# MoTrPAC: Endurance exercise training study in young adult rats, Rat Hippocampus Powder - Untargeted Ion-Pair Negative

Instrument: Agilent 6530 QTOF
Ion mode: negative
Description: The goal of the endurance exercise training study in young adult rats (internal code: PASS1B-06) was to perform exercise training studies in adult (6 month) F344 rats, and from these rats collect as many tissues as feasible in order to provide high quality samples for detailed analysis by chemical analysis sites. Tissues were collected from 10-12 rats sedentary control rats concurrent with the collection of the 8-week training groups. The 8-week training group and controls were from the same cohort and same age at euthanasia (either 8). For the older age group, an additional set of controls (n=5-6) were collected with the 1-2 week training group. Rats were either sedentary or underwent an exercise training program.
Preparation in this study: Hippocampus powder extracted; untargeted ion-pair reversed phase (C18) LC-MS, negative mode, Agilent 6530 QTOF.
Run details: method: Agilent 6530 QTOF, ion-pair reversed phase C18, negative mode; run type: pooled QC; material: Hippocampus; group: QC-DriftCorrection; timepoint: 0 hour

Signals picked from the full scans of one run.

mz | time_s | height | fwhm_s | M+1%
1124.206 | 952 | 1.2e3 | 15 | -
596.356 | 953 | 3.0e3 | 9 | 61
701.399 | 953 | 2.8e3 | 8 | 48
877.498 | 953 | 1.9e3 | 5 | -
681.336 | 953 | 1.5e3 | 6 | -
931.525 | 953 | 1.3e3 | 20 | 89
751.415 | 953 | 1.3e3 | 9 | 46
450.299 | 953 | 1.2e3 | 8 | -
909.269 | 953 | 1.2e3 | 5 | -
611.370 | 954 | 3.2e3 | 7 | -
610.373 | 954 | 2.9e3 | 7 | -
390.226 | 954 | 1.2e3 | 14 | -
387.251 | 955 | 1.6e3 | 6 | -
905.513 | 955 | 1.5e3 | 15 | -
130.992 | 955 | 1.2e3 | 23 | -
769.101 | 955 | 1.2e3 | 39 | -
698.424 | 955 | 1.2e3 | 5 | -
546.318 | 955 | 1.2e3 | 11 | -
715.415 | 956 | 5.0e3 | 8 | 51
486.876 | 956 | 4.3e3 | 20 | -
800.394 | 956 | 2.2e3 | 7 | -
231.943 | 956 | 2.0e3 | 20 | -
908.532 | 956 | 1.6e3 | 12 | -
828.498 | 956 | 1.3e3 | 22 | -
952.140 | 956 | 1.2e3 | 21 | -
905.198 | 957 | 5.4e3 | 6 | 39
1075.153 | 957 | 4.7e3 | 5 | 41
1012.183 | 957 | 2.9e3 | 6 | 46
574.334 | 957 | 1.7e3 | 12 | -
744.287 | 957 | 1.6e3 | 8 | -
904.549 | 957 | 1.5e3 | 15 | -
712.441 | 957 | 1.5e3 | 8 | -
868.064 | 957 | 1.5e3 | 24 | -
898.508 | 957 | 1.4e3 | 19 | -
1084.197 | 957 | 1.2e3 | 6 | -
955.110 | 957 | 1.2e3 | 15 | -
552.352 | 958 | 3.9e3 | 9 | 35
1160.130 | 958 | 3.5e3 | 6 | 43
562.312 | 958 | 2.1e3 | 8 | -
562.356 | 958 | 2.0e3 | 8 | -
283.264 | 958 | 1.7e3 | 15 | -
543.306 | 958 | 1.4e3 | 7 | -
543.334 | 958 | 1.3e3 | 7 | -
1088.650 | 959 | 3.3e3 | 6 | 63
966.153 | 959 | 1.4e3 | 15 | -
1011.242 | 960 | 5.8e3 | 13 | 41
1003.673 | 960 | 5.2e3 | 6 | 52
1173.626 | 960 | 2.1e3 | 6 | 69
508.339 | 960 | 1.8e3 | 9 | 54
1105.741 | 960 | 1.8e3 | 4 | -
789.445 | 960 | 1.6e3 | 7 | 60
1051.515 | 960 | 1.2e3 | 10 | 58
664.381 | 962 | 4.9e3 | 10 | 39
931.538 | 962 | 1.2e3 | 6 | -
422.213 | 963 | 5.1e3 | 9 | 20
863.576 | 963 | 3.6e3 | 5 | 48
860.600 | 963 | 2.8e3 | 6 | 64
425.188 | 963 | 2.7e3 | 9 | -
618.432 | 963 | 2.2e3 | 7 | 52
504.216 | 963 | 1.7e3 | 7 | -
568.360 | 963 | 1.2e3 | 7 | -
593.465 | 964 | 3.4e3 | 5 | 41
596.438 | 964 | 3.3e3 | 8 | 41
1073.220 | 964 | 2.2e3 | 10 | -
988.246 | 964 | 2.1e3 | 11 | -
811.676 | 964 | 1.9e3 | 6 | 76
506.325 | 964 | 1.9e3 | 10 | -
752.331 | 964 | 1.7e3 | 9 | -
401.222 | 964 | 1.6e3 | 8 | -
789.683 | 964 | 1.3e3 | 6 | 63
507.191 | 964 | 1.3e3 | 8 | -
589.387 | 964 | 1.3e3 | 11 | -
143.992 | 964 | 1.3e3 | 7 | -
948.549 | 964 | 1.2e3 | 7 | -
615.458 | 965 | 3.9e3 | 7 | 40
397.244 | 965 | 3.3e3 | 8 | 30
903.267 | 965 | 2.3e3 | 12 | 49
434.168 | 965 | 1.2e3 | 4 | -
403.194 | 966 | 4.9e3 | 8 | 42
419.240 | 966 | 3.9e3 | 9 | 24
608.393 | 966 | 2.9e3 | 9 | -
437.144 | 966 | 2.7e3 | 7 | -
1158.200 | 966 | 1.4e3 | 15 | -
482.221 | 966 | 1.3e3 | 9 | -
400.219 | 967 | 4.1e3 | 8 | -
866.300 | 967 | 2.1e3 | 9 | -
485.197 | 967 | 1.4e3 | 7 | -
1036.253 | 967 | 1.4e3 | 9 | -
781.323 | 968 | 1.3e3 | 12 | -
1121.215 | 968 | 1.3e3 | 7 | -
696.347 | 969 | 2.2e3 | 10 | 40
622.456 | 969 | 1.5e3 | 7 | -
951.284 | 969 | 1.3e3 | 7 | -
611.544 | 970 | 1.8e3 | 9 | -
891.533 | 970 | 1.3e3 | 18 | -
804.613 | 971 | 5.5e3 | 9 | 50
635.502 | 971 | 4.3e3 | 7 | 43
445.255 | 971 | 3.7e3 | 9 | -
889.725 | 971 | 2.3e3 | 5 | 54
416.242 | 971 | 2.3e3 | 8 | -
908.533 | 971 | 1.8e3 | 13 | -
413.268 | 971 | 1.6e3 | 6 | -
669.460 | 971 | 1.3e3 | 7 | -
451.204 | 972 | 4.2e3 | 9 | -
667.489 | 972 | 4.2e3 | 7 | 32
645.495 | 972 | 3.4e3 | 8 | 62
867.730 | 972 | 2.6e3 | 6 | 59
463.160 | 972 | 2.2e3 | 9 | -
733.451 | 972 | 1.6e3 | 8 | -
734.453 | 972 | 1.5e3 | 7 | -
533.207 | 972 | 1.4e3 | 6 | -
730.475 | 972 | 1.3e3 | 6 | 73
732.454 | 972 | 1.3e3 | 10 | -
1043.329 | 972 | 1.2e3 | 7 | -
670.464 | 973 | 3.2e3 | 7 | 47
465.156 | 973 | 1.7e3 | 6 | -
536.181 | 973 | 1.3e3 | 5 | -
505.265 | 973 | 1.3e3 | 8 | -
753.440 | 973 | 1.3e3 | 5 | -
423.261 | 974 | 4.0e3 | 10 | 36
511.213 | 974 | 2.8e3 | 6 | 27
907.529 | 974 | 2.6e3 | 12 | -
1026.197 | 974 | 1.7e3 | 6 | -
508.238 | 975 | 2.3e3 | 10 | -
855.283 | 975 | 1.4e3 | 13 | -
750.242 | 975 | 1.3e3 | 10 | -
761.416 | 975 | 1.3e3 | 7 | -
707.251 | 975 | 1.2e3 | 9 | -
949.536 | 975 | 1.2e3 | 15 | -
719.248 | 977 | 4.3e3 | 8 | -
889.203 | 977 | 3.7e3 | 9 | 29
868.063 | 977 | 1.8e3 | 45 | -
634.270 | 978 | 4.8e3 | 8 | 24
804.224 | 978 | 3.7e3 | 7 | 32
974.179 | 978 | 3.2e3 | 8 | 52
1059.161 | 978 | 2.7e3 | 8 | 52
1144.135 | 978 | 2.1e3 | 9 | -
435.288 | 978 | 1.3e3 | 6 | -
1037.169 | 978 | 1.2e3 | 22 | -
571.222 | 979 | 1.5e3 | 8 | -
769.060 | 979 | 1.4e3 | 8 | -
933.541 | 980 | 1.7e3 | 17 | -
1178.135 | 980 | 1.2e3 | 19 | -
906.016 | 980 | 1.2e3 | 6 | -
917.092 | 981 | 2.2e3 | 14 | -
550.295 | 981 | 1.7e3 | 9 | -
917.105 | 982 | 2.0e3 | 10 | -
1122.997 | 982 | 1.7e3 | 40 | -
444.315 | 983 | 2.9e3 | 7 | -
960.095 | 983 | 1.7e3 | 6 | -
401.899 | 984 | 3.6e3 | 46 | -
1049.512 | 984 | 1.7e3 | 8 | -
569.357 | 984 | 1.6e3 | 13 | -
825.111 | 984 | 1.5e3 | 27 | -
825.069 | 984 | 1.4e3 | 7 | -
1051.118 | 985 | 1.6e3 | 14 | -
886.565 | 985 | 1.3e3 | 19 | -
944.079 | 985 | 1.2e3 | 9 | -
807.080 | 986 | 2.0e3 | 42 | -
889.524 | 986 | 1.7e3 | 17 | 81
778.105 | 986 | 1.5e3 | 70 | -
492.319 | 986 | 1.4e3 | 29 | -
599.368 | 987 | 1.6e3 | 7 | -
1049.014 | 987 | 1.2e3 | 8 | -
587.008 | 987 | 1.2e3 | 10 | -
443.248 | 987 | 1.2e3 | 7 | -
923.092 | 989 | 2.9e3 | 5 | -
821.036 | 989 | 2.0e3 | 7 | -
807.015 | 989 | 1.7e3 | 11 | -
931.529 | 990 | 1.9e3 | 36 | -
662.024 | 990 | 1.2e3 | 41 | -
269.249 | 991 | 3.1e3 | 8 | -
861.508 | 991 | 1.7e3 | 8 | -
719.814 | 991 | 1.7e3 | 46 | -
916.099 | 991 | 1.5e3 | 26 | -
1057.176 | 991 | 1.4e3 | 24 | -
417.210 | 991 | 1.2e3 | 4 | -
1157.990 | 991 | 1.2e3 | 10 | 80
973.134 | 992 | 1.6e3 | 38 | -
783.086 | 992 | 1.2e3 | 67 | -
1037.159 | 992 | 1.2e3 | 39 | -
880.515 | 992 | 1.2e3 | 28 | -
1073.010 | 993 | 4.2e3 | 8 | 117
1094.020 | 993 | 1.8e3 | 9 | 102
1080.126 | 993 | 1.5e3 | 58 | -
1191.120 | 993 | 1.4e3 | 58 | -
735.041 | 993 | 1.3e3 | 48 | -
651.079 | 993 | 1.3e3 | 42 | -
1075.163 | 993 | 1.2e3 | 28 | -
1083.024 | 994 | 4.0e3 | 9 | 94
767.066 | 994 | 2.6e3 | 44 | -
1158.492 | 994 | 1.6e3 | 8 | -
761.802 | 994 | 1.4e3 | 53 | -
1083.722 | 994 | 1.3e3 | 36 | -
932.086 | 994 | 1.3e3 | 38 | -
958.086 | 995 | 3.3e3 | 43 | -
1115.501 | 995 | 2.3e3 | 11 | 122
943.098 | 995 | 1.9e3 | 20 | -
959.125 | 995 | 1.9e3 | 79 | -
1094.109 | 995 | 1.5e3 | 17 | -
